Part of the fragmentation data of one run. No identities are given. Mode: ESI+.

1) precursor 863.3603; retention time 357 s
(336.0031 143)
(345.0153 53)
(392.0653 999)
(393.0679 182)
(448.1278 950)
(449.1309 222)
(476.1231 51)
(535.1882 51)
(622.2311 112)
(666.2581 90)

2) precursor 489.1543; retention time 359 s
(278.9818 30)
(334.9945 29)
(336.0030 215)
(345.0157 94)
(350.0546 38)
(374.0548 53)
(392.0652 999)
(393.0682 120)
(448.1277 765)
(449.1310 110)

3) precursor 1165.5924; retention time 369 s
(334.1726 54)
(394.1722 44)
(457.2405 52)
(491.2249 104)
(549.3034 34)
(577.2976 769)
(578.3007 107)
(583.2868 48)
(611.2808 999)
(612.2841 155)

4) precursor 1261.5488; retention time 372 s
(328.0957 203)
(368.1479 125)
(448.1528 113)
(507.1897 999)
(508.1928 119)
(523.1848 173)
(627.2462 663)
(628.2493 103)
(673.2507 215)
(1215.5415 98)

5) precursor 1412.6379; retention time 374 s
(328.0960 151)
(368.1484 100)
(430.1423 82)
(448.1531 116)
(507.1901 412)
(508.1934 47)
(523.1851 103)
(627.2466 183)
(824.3512 999)
(825.3536 188)

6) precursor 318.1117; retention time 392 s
(60.0445 96)
(121.0648 43)
(254.0695 107)
(272.0801 999)
(273.0835 52)
(277.0849 69)
(278.1747 50)
(290.0905 304)
(295.0957 339)
(318.1133 71)

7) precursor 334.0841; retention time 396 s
(158.9736 75)
(176.9840 43)
(252.0300 63)
(270.0418 572)
(288.0522 668)
(289.0550 54)
(293.0576 999)
(294.0607 97)
(311.0680 257)
(334.0840 485)

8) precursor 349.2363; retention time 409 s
(81.0698 137)
(95.0854 145)
(109.1011 264)
(123.0439 126)
(135.1167 113)
(141.0544 128)
(191.1794 107)
(313.2155 183)
(331.2261 212)
(349.2346 999)

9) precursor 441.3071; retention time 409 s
(69.0699 40)
(81.0697 25)
(83.0855 23)
(95.0854 25)
(119.0854 72)
(167.0789 900)
(168.0828 30)
(173.0958 32)
(423.2918 34)
(441.3076 999)

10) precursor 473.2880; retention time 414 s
(69.0698 380)
(83.0853 220)
(107.0854 263)
(119.0853 212)
(121.1010 254)
(147.1166 309)
(229.1945 216)
(251.0907 999)
(455.2737 230)
(473.2852 667)

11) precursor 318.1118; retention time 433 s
(60.0446 81)
(121.0646 50)
(254.0689 103)
(272.0800 999)
(273.0829 51)
(277.0866 55)
(278.1740 112)
(290.0903 274)
(295.0958 359)
(318.1122 108)

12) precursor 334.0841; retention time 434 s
(158.9735 65)
(252.0301 67)
(270.0417 574)
(287.0551 62)
(288.0522 659)
(289.0556 48)
(293.0577 999)
(294.0603 98)
(311.0682 259)
(334.0838 494)

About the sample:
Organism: Alternaria
Mass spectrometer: Q Exactive
Study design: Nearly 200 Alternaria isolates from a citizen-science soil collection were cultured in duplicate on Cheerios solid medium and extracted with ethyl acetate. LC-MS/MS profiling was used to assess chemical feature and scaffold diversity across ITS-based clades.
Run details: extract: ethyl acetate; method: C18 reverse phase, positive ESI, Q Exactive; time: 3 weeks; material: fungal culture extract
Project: Chemical and Genetic Fungal Diversity
Keywords: LCMS, ALTERNARIA
